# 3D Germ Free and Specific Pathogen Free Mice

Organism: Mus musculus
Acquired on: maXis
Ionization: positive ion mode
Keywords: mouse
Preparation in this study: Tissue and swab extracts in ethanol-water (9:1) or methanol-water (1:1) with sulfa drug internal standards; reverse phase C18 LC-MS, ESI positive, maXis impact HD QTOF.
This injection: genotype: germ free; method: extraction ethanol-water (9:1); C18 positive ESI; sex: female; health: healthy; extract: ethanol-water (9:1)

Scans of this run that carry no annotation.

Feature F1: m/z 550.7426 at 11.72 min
m/z	norm. int.
90.9941	104
104.9932	113
184.9503	104
217.1265	113
235.1837	139
244.9073	85
289.0066	89
309.1965	87
360.2140	106
381.2690	80
481.3680	80
492.4887	89
532.3309	99
550.7427	999

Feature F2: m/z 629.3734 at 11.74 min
m/z	norm. int.
87.0463	138
138.9054	108
149.0942	127
213.0059	110
216.9259	116
250.2417	102
257.2267	112
315.0137	101
363.2573	114
409.2067	130
517.3925	110
586.5339	106
627.4564	114
629.3669	999

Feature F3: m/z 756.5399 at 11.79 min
m/z	norm. int.
80.9460	136
146.9828	219
162.8950	142
184.0740	999
184.0993	142
216.9229	224
235.9766	149
330.1037	138
354.2251	183
427.9460	142
695.4788	138
698.9883	145
753.4535	154
756.5472	676

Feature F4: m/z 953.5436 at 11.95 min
m/z	norm. int.
163.1139	203
527.3170	171
563.2302	999
564.2371	368
565.2289	335
619.2911	354
620.2926	331
675.3542	327
676.3610	203
729.2859	238
730.3163	193
731.4126	429
732.4198	304
949.6302	165

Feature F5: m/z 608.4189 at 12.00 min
m/z	norm. int.
130.1635	145
166.0971	133
176.0699	108
217.9224	149
256.1534	93
281.9104	118
306.2238	106
339.0482	131
344.3099	108
355.3371	100
487.2603	126
558.4172	106
605.3942	114
608.4194	999

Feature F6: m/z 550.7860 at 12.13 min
m/z	norm. int.
91.0028	103
124.1254	95
135.0843	91
148.9765	94
177.1691	102
203.1184	99
227.2719	140
327.1053	113
345.3458	121
357.2585	103
369.3427	116
461.2146	102
548.7664	95
550.7836	999

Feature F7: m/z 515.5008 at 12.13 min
m/z	norm. int.
80.9708	139
176.1121	132
218.9807	134
224.1625	134
235.1649	167
269.2968	122
273.8705	136
297.1150	129
341.3304	120
431.3401	118
457.4904	127
469.4746	134
513.5634	202
515.4998	999

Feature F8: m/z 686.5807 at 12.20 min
m/z	norm. int.
228.0754	476
232.1738	383
246.1208	424
247.1793	354
286.1360	366
299.1178	354
357.2183	569
359.0970	732
387.3662	372
429.1757	546
430.1728	645
508.4431	383
684.7064	459
686.5749	999

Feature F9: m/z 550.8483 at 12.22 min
m/z	norm. int.
80.9751	122
91.0212	147
142.9958	125
189.0866	127
219.0096	139
307.0472	127
327.3347	200
357.3799	166
453.4075	130
453.4837	134
471.2336	147
479.2740	130
502.4517	127
550.8514	999

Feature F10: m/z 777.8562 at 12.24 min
m/z	norm. int.
147.0397	235
154.9438	146
193.1697	144
211.2022	152
221.1820	177
244.7540	144
267.1919	179
285.2037	175
341.3012	144
391.4311	203
715.8167	156
770.4266	142
775.8426	305
777.8560	999

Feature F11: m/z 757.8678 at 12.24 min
m/z	norm. int.
120.0553	149
184.1473	999
191.0423	171
217.0528	176
219.0074	146
377.1624	153
417.4255	153
500.5468	160
568.6075	144
697.7573	183
698.7593	229
701.3162	146
755.7551	220
757.8674	812

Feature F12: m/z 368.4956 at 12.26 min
m/z	norm. int.
80.9670	220
81.0869	331
105.0894	309
109.1238	291
163.0991	264
183.2211	564
223.8178	278
238.0547	300
245.8783	260
246.1651	206
253.0814	251
324.3831	999
325.3911	300
326.3892	224

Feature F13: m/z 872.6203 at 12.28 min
m/z	norm. int.
87.0455	280
88.0450	188
146.9803	166
216.9300	188
226.9655	196
342.8728	174
539.0051	182
598.0184	174
744.5312	171
868.6997	204
869.6380	191
870.6027	471
870.8609	204
872.6187	999

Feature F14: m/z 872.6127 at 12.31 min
m/z	norm. int.
140.9080	107
184.8891	106
186.1237	226
203.1248	181
217.9362	107
222.1587	117
229.1429	107
404.2858	129
420.2074	147
507.3159	99
869.6772	107
870.6059	205
870.8755	104
872.6164	999

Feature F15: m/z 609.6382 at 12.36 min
m/z	norm. int.
198.9433	124
216.9961	151
245.2075	134
272.2537	153
297.0676	128
298.2613	143
328.9760	120
346.2357	147
369.3349	124
565.7643	122
588.6146	134
593.5983	120
606.6472	128
609.6385	999

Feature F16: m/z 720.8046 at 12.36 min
m/z	norm. int.
232.2300	165
258.2565	184
358.3749	165
493.5555	158
496.4656	270
496.4767	172
545.5700	158
548.5908	234
550.4151	163
567.6102	160
608.6374	406
609.6584	339
660.7582	167
720.8036	999

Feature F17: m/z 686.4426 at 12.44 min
m/z	norm. int.
90.9824	299
206.8922	395
216.9225	315
224.1072	342
239.0567	865
262.9421	342
340.9095	321
344.9920	299
357.2313	305
359.0370	305
577.3632	929
683.4434	465
684.4481	342
686.4349	999

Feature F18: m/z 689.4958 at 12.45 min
m/z	norm. int.
158.9611	140
186.0159	116
215.1230	116
226.9512	225
251.1354	118
279.1236	142
307.2088	140
357.0401	124
483.7734	126
577.3688	346
641.6016	118
686.4387	272
687.5393	124
689.4947	999

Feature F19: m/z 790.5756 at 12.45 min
m/z	norm. int.
87.0425	156
107.9636	166
115.0940	183
124.0861	163
158.9711	161
173.1149	163
184.0731	279
206.1397	214
214.0253	175
461.3049	170
521.1972	178
649.5261	192
788.5458	190
790.5764	999

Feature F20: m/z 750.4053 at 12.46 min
m/z	norm. int.
106.9478	202
120.9655	205
169.1648	182
200.9584	264
226.9507	290
229.1438	223
539.3604	208
709.3788	999
710.3777	627
711.3784	504
712.3835	287
747.5660	217
748.5025	237
748.6113	270

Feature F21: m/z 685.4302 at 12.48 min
m/z	norm. int.
84.0474	165
121.0636	160
157.1308	162
177.0509	276
221.0479	201
239.0526	250
257.0658	160
277.1702	160
295.1145	193
325.9408	188
384.3303	170
577.3710	481
683.6202	165
685.4345	999

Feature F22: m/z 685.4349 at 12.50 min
m/z	norm. int.
90.9749	235
195.0615	161
216.9179	187
226.9541	146
239.0535	689
240.0597	223
295.1135	148
297.1432	148
354.8910	197
409.1339	146
465.2533	180
577.3676	390
658.1569	165
685.4294	999

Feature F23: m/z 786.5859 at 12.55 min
m/z	norm. int.
82.9450	171
104.1134	174
184.0757	255
243.1479	195
244.8402	150
277.0780	164
392.8932	164
417.2392	164
506.3212	157
674.4649	171
720.2902	152
723.4868	178
784.5675	266
786.5806	999

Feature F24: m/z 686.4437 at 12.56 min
m/z	norm. int.
134.0979	351
173.1530	331
193.0481	366
206.1339	356
216.9177	458
222.0509	375
226.9509	409
239.0539	999
241.0632	395
257.1849	351
283.2701	331
409.1819	385
465.2429	366
577.3682	619

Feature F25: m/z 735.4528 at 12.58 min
m/z	norm. int.
55.0015	157
131.0746	147
184.0752	380
185.0859	164
195.1401	142
219.0509	138
226.9827	154
277.2541	142
363.0000	133
411.2039	133
492.2626	154
522.3878	145
676.5366	133
735.4504	999

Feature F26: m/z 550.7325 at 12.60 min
m/z	norm. int.
137.0619	134
147.1489	146
163.0334	118
173.1148	148
210.1470	123
260.9860	120
273.1688	127
343.2934	141
357.2454	125
415.3661	153
477.2831	127
513.4702	113
518.2943	134
550.7327	999

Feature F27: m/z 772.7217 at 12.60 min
m/z	norm. int.
155.1701	151
193.1365	141
195.1336	127
216.9645	143
222.2043	131
335.2820	423
356.2428	151
371.2415	201
391.3597	326
441.0044	131
580.6066	135
588.5858	137
713.7880	137
772.7175	999

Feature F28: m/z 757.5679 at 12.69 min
m/z	norm. int.
107.9676	110
146.9864	116
175.1633	117
184.0730	637
185.0698	145
186.1228	109
226.9550	252
248.8813	104
254.1745	104
432.2530	117
468.4531	107
476.2772	112
499.3829	112
757.5667	999

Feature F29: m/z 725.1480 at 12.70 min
m/z	norm. int.
87.0444	505
203.1280	302
206.1279	178
226.9400	166
228.8124	164
229.1417	246
261.1662	190
287.1827	166
316.1974	197
352.8967	206
684.4525	171
685.4299	999
686.4374	388
722.5046	302

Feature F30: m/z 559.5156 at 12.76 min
m/z	norm. int.
91.9846	116
122.0041	109
135.0112	169
165.0509	114
197.0002	116
208.2113	116
279.7385	132
311.2938	154
357.1407	134
383.1321	111
389.1633	112
515.3181	161
557.4709	145
559.5181	999

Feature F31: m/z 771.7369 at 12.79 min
m/z	norm. int.
133.1328	167
195.1343	143
216.9570	185
288.9988	167
299.3194	141
311.9909	141
349.2854	143
448.3675	134
459.0443	150
599.6100	156
633.6492	136
769.6323	167
769.7333	286
771.7375	999

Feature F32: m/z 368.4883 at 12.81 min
m/z	norm. int.
123.1321	144
135.0266	177
158.9934	168
170.2220	162
183.2170	274
186.9275	153
200.1539	200
213.1526	206
241.9235	162
262.8651	186
267.3091	144
302.0636	168
324.3783	999
339.3112	147

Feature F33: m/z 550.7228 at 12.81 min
m/z	norm. int.
158.9884	125
163.1792	105
190.9993	115
195.0983	128
228.9665	98
232.0269	128
243.2457	118
291.0065	110
326.9854	98
448.8224	118
477.3453	102
521.3866	103
530.4592	117
550.7198	999

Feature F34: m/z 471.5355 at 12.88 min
m/z	norm. int.
148.0641	123
160.1084	157
174.0873	111
185.0627	113
206.9825	113
247.1780	106
335.1045	111
343.3660	113
345.3741	125
352.3101	121
387.1756	123
407.3974	132
408.4857	115
471.5357	999

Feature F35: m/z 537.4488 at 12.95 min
m/z	norm. int.
93.0054	76
107.9872	80
118.9791	75
146.9304	72
184.9116	77
185.9159	82
198.1512	77
256.2819	71
281.3199	83
299.3278	72
370.2440	81
408.8490	97
499.3301	85
537.4470	999

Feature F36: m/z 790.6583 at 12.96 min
m/z	norm. int.
125.0947	149
132.0571	226
149.0003	202
181.9929	144
184.0938	146
223.0901	151
341.3968	151
531.4581	156
533.2836	170
533.3861	149
657.2767	154
786.6662	240
787.6788	351
790.6635	999

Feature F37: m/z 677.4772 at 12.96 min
m/z	norm. int.
134.0014	185
216.9442	349
291.2953	188
309.1950	166
338.8963	177
342.8234	185
371.2033	199
464.9849	166
495.3143	207
496.3924	259
538.4571	163
607.4564	185
664.5440	155
677.4751	999

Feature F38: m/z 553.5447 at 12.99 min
m/z	norm. int.
82.9699	136
91.0023	132
163.0512	148
166.1478	128
206.9832	112
231.0541	126
299.0856	128
311.2724	116
371.3377	118
432.9963	116
517.7527	126
550.8016	741
551.5278	288
551.8076	999

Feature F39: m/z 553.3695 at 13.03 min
m/z	norm. int.
80.9516	127
216.9176	127
219.1307	127
228.9188	141
249.2119	145
264.0532	174
314.2211	131
385.2410	166
439.0638	141
474.5588	129
533.2118	188
550.6270	999
551.4522	127
551.6328	481

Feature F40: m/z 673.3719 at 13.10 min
m/z	norm. int.
277.9845	71
331.1181	75
332.1390	87
421.2520	67
447.3057	68
486.0447	75
537.3985	999
538.4016	507
539.4006	123
540.4963	72
573.5258	75
599.5405	71
652.4730	72
669.9421	75

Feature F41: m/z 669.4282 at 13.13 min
m/z	norm. int.
87.0436	106
87.1022	135
139.0723	108
154.0652	115
222.1487	126
255.1564	94
261.1741	97
415.8661	124
475.4260	128
537.3955	999
537.4887	108
589.4138	96
666.1910	112
667.3914	155

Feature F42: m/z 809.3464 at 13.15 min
m/z	norm. int.
99.0833	127
158.9677	285
206.1095	147
226.9516	999
242.2947	149
252.8684	121
294.2668	151
294.9399	232
537.3953	650
537.4515	135
538.3978	280
538.8317	125
806.5493	174
807.6448	153

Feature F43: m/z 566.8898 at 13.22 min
m/z	norm. int.
90.9784	156
108.9910	118
158.9658	999
184.8891	130
226.8845	156
226.9507	793
252.8732	124
280.1253	124
281.2910	130
282.2754	118
294.9351	116
310.3144	160
362.9250	120
429.2809	140
